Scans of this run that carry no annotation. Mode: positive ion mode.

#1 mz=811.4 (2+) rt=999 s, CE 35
{666.5  18, 680.0  92, 680.9  17, 722.3  16, 723.0  16, 736.2  59, 736.9  100, 788.1  27, 1164.4  27, 1165.4  19}

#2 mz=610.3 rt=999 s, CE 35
{195.1  17, 365.2  13, 368.2  11, 397.2  98, 398.2  23, 436.0  13, 448.2  100, 449.2  23, 577.2  21, 578.2  9}

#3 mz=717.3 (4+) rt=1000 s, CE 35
{695.3  39, 697.3  25, 701.9  100, 703.9  41, 706.1  25, 893.3  24, 898.7  34, 899.5  31, 916.9  32, 922.6  26}

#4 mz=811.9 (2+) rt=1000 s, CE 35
{666.2  25, 680.1  71, 681.0  38, 722.7  20, 723.6  13, 736.7  100, 737.4  55, 788.4  19, 1165.5  26, 1222.5  15}

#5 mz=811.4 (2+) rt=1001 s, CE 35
{666.1  36, 679.7  51, 680.4  73, 722.7  29, 736.3  85, 737.0  100, 788.5  22, 1164.5  27, 1165.5  26, 1222.4  15}

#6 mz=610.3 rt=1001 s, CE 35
{195.1  20, 236.1  9, 365.2  14, 368.1  11, 397.2  100, 398.2  21, 436.1  12, 448.2  97, 449.2  21, 577.2  25}

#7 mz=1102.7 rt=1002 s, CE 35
{485.1  16, 486.2  35, 504.2  9, 607.2  9, 647.2  23, 648.3  24, 665.2  84, 666.3  100, 1044.3  32, 1084.4  43}

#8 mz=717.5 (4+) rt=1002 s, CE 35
{690.8  42, 695.1  75, 697.4  66, 701.9  100, 704.0  79, 879.6  45, 899.0  78, 916.4  40, 922.4  66, 926.6  48}

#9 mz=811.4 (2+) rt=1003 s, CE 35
{666.6  12, 680.1  68, 681.0  17, 723.0  18, 736.3  34, 737.0  100, 788.7  14, 1164.4  16, 1165.5  18, 1222.5  14}

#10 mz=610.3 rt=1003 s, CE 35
{195.1  18, 365.2  14, 368.1  12, 397.2  94, 398.2  23, 436.1  13, 448.2  100, 449.2  28, 577.2  21, 578.2  11}

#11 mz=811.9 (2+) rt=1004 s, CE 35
{667.0  17, 680.1  45, 680.9  43, 723.3  14, 736.3  14, 737.1  100, 738.0  16, 788.7  17, 1165.4  18, 1166.5  18}

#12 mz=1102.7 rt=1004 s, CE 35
{485.2  14, 486.2  16, 608.3  17, 647.2  28, 648.2  32, 665.3  88, 666.2  100, 893.3  10, 1044.2  42, 1084.5  38}

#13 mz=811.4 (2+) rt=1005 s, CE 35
{666.1  25, 680.0  64, 680.9  15, 722.6  19, 736.5  100, 737.4  22, 788.0  18, 1164.4  22, 1165.5  16, 1221.5  10}

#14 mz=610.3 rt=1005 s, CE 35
{195.1  17, 236.2  9, 365.3  12, 368.2  11, 397.3  96, 398.3  21, 436.2  12, 448.2  100, 449.2  20, 577.2  23}

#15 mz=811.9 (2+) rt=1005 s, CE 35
{666.2  18, 667.0  12, 680.4  71, 722.8  13, 736.9  100, 738.0  9, 788.5  19, 793.7  10, 1165.5  20, 1222.5  9}

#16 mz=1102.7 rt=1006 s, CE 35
{485.3  14, 486.2  24, 607.2  15, 608.3  14, 647.3  16, 648.2  22, 665.2  59, 666.3  100, 1044.4  41, 1084.6  52}

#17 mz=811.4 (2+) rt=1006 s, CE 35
{666.1  21, 680.0  65, 681.0  10, 722.6  17, 736.5  100, 737.4  21, 788.5  11, 1164.4  20, 1165.5  13, 1221.5  11}

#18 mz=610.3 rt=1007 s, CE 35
{195.1  19, 236.2  9, 365.2  14, 368.2  11, 397.2  93, 398.3  24, 436.1  12, 448.2  100, 449.2  24, 577.2  24}

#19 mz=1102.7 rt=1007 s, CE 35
{485.2  15, 486.3  17, 607.2  12, 608.2  12, 647.2  20, 648.3  27, 665.2  72, 666.2  100, 1044.3  30, 1084.5  40}

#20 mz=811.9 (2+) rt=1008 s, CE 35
{666.2  15, 680.2  46, 680.9  29, 722.7  10, 723.4  10, 736.9  100, 737.9  13, 788.5  15, 1165.5  16, 1222.5  9}

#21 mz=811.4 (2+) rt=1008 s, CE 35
{666.1  23, 679.7  33, 680.5  48, 722.6  19, 736.6  100, 737.4  21, 788.5  11, 1164.5  19, 1165.5  15, 1222.5  12}

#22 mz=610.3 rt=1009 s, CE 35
{195.1  16, 365.2  11, 368.2  11, 397.2  96, 398.3  28, 436.1  13, 448.1  100, 449.2  29, 577.2  22, 578.3  11}

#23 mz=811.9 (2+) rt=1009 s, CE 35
{666.6  16, 680.2  49, 681.0  29, 722.7  11, 723.4  9, 736.9  100, 737.9  8, 788.5  16, 1165.5  19, 1222.5  9}

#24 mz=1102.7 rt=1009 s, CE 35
{485.3  17, 486.3  25, 607.2  14, 608.3  12, 647.3  21, 648.4  23, 665.2  63, 666.3  100, 1044.2  35, 1084.5  34}

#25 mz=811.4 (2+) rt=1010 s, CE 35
{666.1  32, 679.7  50, 680.3  52, 681.0  17, 722.7  23, 736.2  73, 737.0  100, 788.5  16, 1164.4  30, 1165.4  23}

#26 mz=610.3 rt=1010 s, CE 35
{195.1  16, 236.1  9, 365.2  13, 368.2  11, 397.2  93, 398.3  24, 436.1  13, 448.2  100, 449.2  20, 577.2  22}

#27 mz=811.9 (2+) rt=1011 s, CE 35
{666.2  24, 680.4  100, 722.8  18, 723.5  14, 736.7  96, 737.4  70, 788.6  27, 1165.5  30, 1166.5  13, 1222.4  13}

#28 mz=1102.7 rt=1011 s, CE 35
{339.2  10, 485.2  12, 486.2  18, 608.3  7, 647.2  23, 648.1  21, 665.2  67, 666.3  100, 1044.3  27, 1084.4  35}

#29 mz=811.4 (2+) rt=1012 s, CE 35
{665.8  12, 666.4  12, 680.0  56, 680.9  17, 723.0  14, 736.6  100, 737.4  18, 788.1  14, 1164.5  21, 1165.5  17}

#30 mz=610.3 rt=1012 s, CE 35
{195.1  16, 236.1  8, 365.2  12, 368.2  9, 397.2  100, 398.3  23, 436.2  11, 448.2  96, 449.2  23, 577.2  26}

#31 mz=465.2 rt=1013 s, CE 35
{201.2  8, 219.3  12, 247.0  3, 330.1  2, 348.2  16, 401.1  2, 419.1  1, 429.1  17, 447.1  100}

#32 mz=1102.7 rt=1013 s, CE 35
{485.3  11, 486.3  21, 607.2  13, 608.3  10, 647.1  21, 648.2  34, 665.2  74, 666.3  100, 1044.3  33, 1084.6  41}

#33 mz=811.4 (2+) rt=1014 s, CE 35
{666.1  20, 680.1  64, 680.9  16, 723.0  17, 736.6  100, 737.5  17, 788.1  15, 1164.4  18, 1165.5  19, 1221.5  9}

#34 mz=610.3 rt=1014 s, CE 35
{195.1  19, 236.2  9, 365.2  13, 368.1  12, 397.2  100, 398.3  25, 436.1  11, 448.2  98, 449.2  28, 577.2  22}

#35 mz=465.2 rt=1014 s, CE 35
{201.2  8, 219.2  12, 247.2  2, 316.1  1, 330.1  1, 334.2  1, 348.1  17, 401.1  2, 429.1  16, 447.1  100}

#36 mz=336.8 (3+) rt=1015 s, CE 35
{288.7  16, 309.9  13, 315.6  17, 321.6  100, 432.4  42, 446.2  36, 446.8  15, 455.2  77, 455.8  25, 469.3  98}

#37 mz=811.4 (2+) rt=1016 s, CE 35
{666.1  29, 680.1  97, 681.0  16, 722.6  22, 736.3  63, 737.0  100, 788.1  21, 1164.5  25, 1165.4  19, 1221.4  12}

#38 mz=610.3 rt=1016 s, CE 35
{195.1  16, 365.2  14, 368.1  11, 397.2  100, 398.2  24, 436.1  11, 448.2  96, 449.3  22, 577.2  23, 578.3  10}

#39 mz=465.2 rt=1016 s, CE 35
{201.2  7, 219.2  11, 247.1  2, 330.1  1, 348.1  16, 401.1  2, 429.1  17, 447.1  100}

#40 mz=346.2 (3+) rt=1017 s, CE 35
{298.0  8, 307.3  7, 313.3  6, 331.0  40, 437.1  7, 437.8  5, 446.3  19, 460.2  24, 460.8  7, 469.3  100}

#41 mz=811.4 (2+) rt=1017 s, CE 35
{666.0  30, 679.7  52, 680.4  62, 722.6  27, 736.2  67, 737.0  100, 788.0  23, 1164.4  28, 1165.5  21, 1221.5  17}

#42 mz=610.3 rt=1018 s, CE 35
{195.1  17, 365.2  15, 368.2  11, 397.2  99, 398.2  25, 436.1  11, 448.2  100, 449.2  21, 577.2  23, 578.3  9}

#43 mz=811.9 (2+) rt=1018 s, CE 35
{666.5  34, 680.2  66, 680.8  48, 723.0  40, 736.7  100, 737.4  79, 788.6  29, 793.7  14, 1066.5  15, 1165.4  25}

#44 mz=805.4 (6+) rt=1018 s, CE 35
{788.8  46, 790.1  32, 791.8  100, 892.0  23, 908.1  23, 921.7  49, 930.9  27, 935.3  29, 943.8  35, 1116.2  31}

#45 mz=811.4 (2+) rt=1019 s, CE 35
{665.8  12, 666.5  15, 680.1  72, 680.9  11, 723.0  17, 736.5  100, 737.4  25, 788.5  14, 1164.5  20, 1165.4  18}

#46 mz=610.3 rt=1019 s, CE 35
{195.1  18, 236.1  10, 365.2  15, 368.2  13, 397.2  94, 398.2  23, 436.1  13, 448.2  100, 449.2  22, 577.2  22}

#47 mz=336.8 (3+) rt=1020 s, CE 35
{288.6  17, 298.0  11, 304.0  10, 315.6  12, 321.7  98, 432.2  29, 432.8  12, 446.4  44, 455.3  100, 469.3  45}

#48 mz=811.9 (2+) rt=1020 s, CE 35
{666.2  24, 680.1  65, 681.0  34, 722.7  15, 723.5  14, 736.7  100, 737.5  57, 788.5  21, 1066.5  14, 1165.4  27}

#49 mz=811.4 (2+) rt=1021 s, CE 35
{665.7  10, 666.6  17, 680.0  59, 680.8  13, 723.0  14, 736.6  100, 737.4  21, 788.2  16, 1164.4  15, 1165.4  16}

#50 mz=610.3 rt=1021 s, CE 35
{195.1  20, 236.2  10, 365.2  15, 368.2  12, 397.2  100, 398.2  26, 436.1  15, 448.2  99, 449.2  26, 577.2  21}

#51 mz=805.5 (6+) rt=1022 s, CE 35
{787.7  36, 788.8  46, 790.4  35, 791.8  100, 893.2  31, 904.8  41, 921.5  42, 924.2  31, 935.3  32, 943.7  32}

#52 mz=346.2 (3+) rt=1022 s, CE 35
{297.9  13, 307.2  11, 313.4  7, 319.4  4, 331.0  50, 332.0  10, 437.5  5, 446.3  28, 460.3  34, 469.3  100}

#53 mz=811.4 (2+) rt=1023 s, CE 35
{666.1  24, 680.1  72, 681.0  13, 723.0  14, 736.6  100, 737.4  24, 788.5  16, 1066.4  10, 1164.4  19, 1165.4  16}

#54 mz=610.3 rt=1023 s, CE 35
{195.1  17, 236.2  10, 365.2  14, 368.2  12, 397.2  100, 398.2  23, 436.1  14, 448.2  98, 449.2  19, 577.2  25}

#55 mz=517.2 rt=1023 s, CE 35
{223.2  44, 355.3  81, 385.2  100, 409.2  16, 459.2  10, 466.9  17, 468.5  9, 479.0  10, 498.1  16, 499.1  14}

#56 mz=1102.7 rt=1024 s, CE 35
{485.2  11, 486.2  20, 607.3  12, 608.3  13, 647.3  25, 648.2  30, 665.2  100, 666.2  96, 1044.3  26, 1084.5  38}

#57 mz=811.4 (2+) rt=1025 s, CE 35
{666.5  22, 680.1  100, 681.0  16, 723.0  20, 736.2  70, 736.8  80, 737.4  25, 788.1  20, 1164.5  31, 1165.4  23}

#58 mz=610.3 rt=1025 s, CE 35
{195.1  18, 236.1  9, 365.2  13, 368.2  11, 397.2  100, 398.3  22, 436.1  14, 448.2  98, 449.2  23, 577.2  22}

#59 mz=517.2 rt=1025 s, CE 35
{205.2  10, 223.1  46, 241.2  12, 273.9  5, 355.1  14, 385.2  100, 437.1  9, 443.7  5, 444.6  8, 499.0  8}

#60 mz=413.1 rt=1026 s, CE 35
{136.1  2, 162.2  4, 268.2  8, 281.1  100, 294.0  1}

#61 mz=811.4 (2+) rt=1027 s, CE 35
{666.1  20, 679.8  39, 680.5  45, 723.0  13, 736.5  100, 737.4  25, 788.6  13, 1164.4  17, 1165.4  16, 1221.5  11}

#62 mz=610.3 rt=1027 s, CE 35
{195.1  18, 236.2  8, 365.2  14, 368.1  10, 397.2  98, 398.2  22, 436.1  16, 448.2  100, 449.3  23, 577.3  24}

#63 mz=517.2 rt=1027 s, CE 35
{223.2  54, 385.2  100, 387.7  18, 409.9  13, 431.3  17, 458.4  28, 477.0  18, 485.9  17, 499.4  25, 503.9  28}

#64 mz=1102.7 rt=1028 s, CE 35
{339.2  9, 485.2  18, 486.2  16, 608.3  12, 647.2  14, 648.2  23, 665.2  60, 666.3  100, 1044.3  44, 1084.5  37}

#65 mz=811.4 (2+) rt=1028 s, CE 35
{666.0  20, 679.7  28, 680.4  48, 722.6  17, 736.6  100, 737.4  17, 788.1  15, 1164.4  16, 1165.5  16, 1222.5  10}

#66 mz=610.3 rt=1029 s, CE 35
{195.2  18, 236.1  8, 365.2  15, 368.1  11, 397.2  100, 398.3  22, 436.2  12, 448.2  97, 449.3  22, 577.2  25}

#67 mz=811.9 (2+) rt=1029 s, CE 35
{666.3  26, 680.2  69, 680.9  42, 723.2  22, 736.8  100, 737.5  65, 788.3  18, 789.0  15, 1165.5  27, 1166.5  15}

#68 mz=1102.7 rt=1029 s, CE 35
{485.4  21, 486.3  20, 487.2  10, 647.2  24, 648.3  24, 665.3  100, 666.2  98, 1043.6  11, 1044.4  29, 1084.6  39}

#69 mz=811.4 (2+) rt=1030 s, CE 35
{666.1  37, 679.7  51, 680.4  73, 722.6  26, 727.8  17, 736.3  89, 737.0  100, 788.5  24, 1164.5  29, 1165.5  25}

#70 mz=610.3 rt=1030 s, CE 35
{195.1  21, 236.3  11, 365.2  15, 368.1  12, 397.2  100, 398.2  26, 436.1  14, 448.2  99, 449.3  27, 577.2  23}

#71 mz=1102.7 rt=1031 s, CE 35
{485.1  15, 486.1  18, 487.1  9, 608.3  10, 647.2  18, 648.2  25, 665.2  81, 666.2  100, 1044.3  22, 1084.4  39}

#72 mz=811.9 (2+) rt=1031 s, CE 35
{666.2  22, 680.2  73, 680.9  41, 722.7  19, 736.7  100, 737.5  68, 788.5  21, 1066.5  14, 1165.5  27, 1222.4  17}

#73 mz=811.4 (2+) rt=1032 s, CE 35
{665.8  13, 666.5  14, 679.7  36, 680.5  47, 722.6  16, 736.6  100, 737.4  13, 1164.5  20, 1165.4  13, 1221.5  10}

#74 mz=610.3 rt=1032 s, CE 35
{195.2  20, 365.2  14, 368.1  13, 397.1  100, 398.2  23, 436.1  15, 448.2  100, 449.2  26, 577.2  25, 578.3  10}

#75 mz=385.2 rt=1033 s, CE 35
{137.2  6, 145.2  6, 183.1  7, 205.1  8, 223.1  100, 241.2  5, 289.1  12, 331.1  7, 349.2  27, 367.1  26}

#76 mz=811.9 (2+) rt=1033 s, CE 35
{666.1  20, 667.0  14, 680.2  67, 681.0  41, 736.7  100, 737.4  64, 788.6  22, 1165.4  24, 1166.5  15, 1222.5  15}

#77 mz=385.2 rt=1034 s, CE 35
{137.2  4, 145.1  7, 183.1  9, 205.2  10, 223.2  100, 241.1  4, 289.2  9, 331.0  6, 349.1  27, 367.2  24}

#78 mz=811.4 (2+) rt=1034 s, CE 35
{666.5  15, 679.7  27, 680.4  54, 722.5  12, 736.6  100, 737.5  21, 788.1  15, 1164.5  16, 1165.4  18, 1222.5  13}

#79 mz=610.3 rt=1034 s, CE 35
{195.1  21, 365.2  15, 368.2  12, 397.2  100, 398.3  24, 436.1  13, 448.1  100, 449.2  27, 577.2  26, 578.2  9}

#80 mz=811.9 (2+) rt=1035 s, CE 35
{666.2  22, 667.0  15, 680.2  65, 681.0  40, 722.7  17, 736.7  100, 737.5  65, 788.5  25, 1165.4  26, 1222.5  14}

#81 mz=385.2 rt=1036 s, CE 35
{137.2  4, 145.2  7, 165.2  4, 183.2  9, 205.1  11, 223.2  100, 289.2  13, 331.2  7, 349.1  30, 367.1  28}

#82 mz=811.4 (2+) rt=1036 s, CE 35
{666.1  19, 679.7  23, 680.5  67, 722.7  22, 736.6  100, 737.4  28, 788.2  17, 1164.5  17, 1165.5  25, 1222.5  11}

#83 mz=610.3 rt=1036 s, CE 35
{195.1  18, 236.2  9, 365.2  13, 368.2  12, 397.2  98, 398.2  21, 436.0  12, 448.2  100, 449.2  21, 577.2  22}

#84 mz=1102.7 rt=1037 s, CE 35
{485.5  16, 486.4  18, 607.3  10, 608.2  15, 647.3  19, 648.2  32, 665.3  81, 666.3  100, 1044.4  44, 1084.5  48}

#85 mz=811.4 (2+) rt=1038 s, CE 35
{666.0  23, 679.8  28, 680.5  49, 722.6  18, 736.5  100, 737.5  19, 788.1  14, 1164.4  17, 1165.5  16, 1221.5  10}

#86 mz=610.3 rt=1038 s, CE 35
{195.1  18, 236.2  10, 365.2  13, 368.1  11, 397.2  97, 398.2  23, 436.1  14, 448.2  100, 449.2  22, 577.2  23}

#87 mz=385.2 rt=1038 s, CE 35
{144.9  8, 165.2  5, 183.2  6, 205.2  11, 223.2  100, 289.2  13, 307.2  6, 331.1  6, 349.2  20, 367.1  22}

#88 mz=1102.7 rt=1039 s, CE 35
{485.2  17, 486.1  30, 607.3  10, 647.2  24, 648.2  33, 665.2  67, 666.2  100, 892.4  12, 1044.5  42, 1084.6  31}

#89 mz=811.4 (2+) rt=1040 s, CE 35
{666.1  25, 679.8  35, 680.5  46, 722.6  18, 736.5  100, 737.4  20, 788.5  13, 1164.4  22, 1165.5  16, 1221.5  10}

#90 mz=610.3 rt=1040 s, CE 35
{195.1  18, 365.2  14, 368.2  10, 397.2  96, 398.2  24, 436.2  13, 448.1  100, 449.2  22, 577.2  23, 578.2  10}

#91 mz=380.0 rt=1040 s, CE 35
{310.0  7, 311.1  34, 312.0  100}

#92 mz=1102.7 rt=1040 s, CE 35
{485.3  22, 486.2  17, 607.3  10, 608.4  13, 647.3  14, 648.3  21, 665.2  70, 666.2  100, 1044.4  25, 1084.6  37}

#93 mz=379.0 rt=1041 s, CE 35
{310.0  100, 311.0  97}

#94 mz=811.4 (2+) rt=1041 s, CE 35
{666.1  22, 679.7  30, 680.4  42, 722.6  15, 736.6  100, 737.4  18, 787.8  12, 1065.4  10, 1164.4  18, 1165.4  15}

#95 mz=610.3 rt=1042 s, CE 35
{195.1  17, 236.2  9, 365.2  16, 368.2  10, 397.2  92, 398.2  22, 436.1  12, 448.2  100, 449.2  22, 577.2  21}

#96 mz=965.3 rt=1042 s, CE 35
{332.0  18, 347.1  100, 509.0  33, 615.5  6, 665.3  5, 670.8  19, 770.3  5, 832.3  5, 833.1  12, 947.0  13}

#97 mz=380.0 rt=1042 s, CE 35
{310.1  13, 311.2  44, 312.0  100}

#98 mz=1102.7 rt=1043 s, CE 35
{339.2  10, 485.2  14, 486.2  24, 608.2  11, 647.2  22, 648.2  27, 665.2  77, 666.3  100, 1044.5  31, 1084.4  45}

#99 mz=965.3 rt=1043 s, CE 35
{332.0  14, 347.2  100, 479.1  6, 509.1  40, 625.0  24, 671.1  6, 803.4  7, 833.0  12, 894.4  7, 947.3  11}

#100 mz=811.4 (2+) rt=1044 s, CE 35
{666.1  22, 679.7  36, 680.4  45, 722.6  19, 736.5  100, 737.4  20, 788.5  12, 1164.5  20, 1165.5  15, 1221.4  11}

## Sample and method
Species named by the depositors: Spinacia oleracea
Acquired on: LTQ-FT (Thermo Fisher Scientific)
This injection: cultivar: Kurohaminstarland; treatment: UV cut film; organism: Spinacia oleracea; tissue: leaf
